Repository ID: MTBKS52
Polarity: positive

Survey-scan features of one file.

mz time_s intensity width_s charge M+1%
151.117 235 1.4e1 4 - -
627.169 235 4.9e1 5 - -
667.104 235 3.0e1 6 - -
633.142 236 4.8e1 3 - -
406.169 236 3.7e1 3 - -
613.611 236 4.7e1 5 - -
128.958 237 2.3e1 4 - -
177.063 238 3.0e1 4 - -
355.077 238 2.2e1 4 - -
158.968 239 4.0e1 8 - -
307.177 239 8.1e0 3 - -
113.969 240 5.1e1 10 - -
130.973 240 3.4e1 8 - -
111.023 240 2.5e1 10 - -
112.020 240 1.4e1 5 - -
110.024 240 8.2e0 5 - -
443.146 241 2.5e1 3 - -
401.170 242 2.2e1 3 - -
272.125 242 5.7e1 3 - -
587.146 243 4.9e1 5 - -
1151.294 243 3.6e1 3 1 68
330.554 243 2.6e1 3 - -
416.239 243 3.3e1 4 - -
1747.375 244 5.0e1 3 1 106
1521.299 244 3.8e1 2 - -
532.267 245 7.9e0 4 - -
293.075 246 4.0e1 3 - -
436.025 246 3.2e1 4 - -
481.979 246 2.0e1 5 - -
431.104 248 4.9e1 3 - -
159.107 248 4.3e1 6 - -
177.119 248 1.5e1 5 - -
691.997 248 2.2e1 3 - -
691.645 248 2.1e1 3 - -
660.110 248 1.2e1 3 - -
330.561 249 2.3e1 7 - -
1182.222 249 5.7e1 5 - -
591.617 249 2.9e1 3 - -
957.142 249 1.9e1 6 - -
589.605 249 1.8e1 3 - -
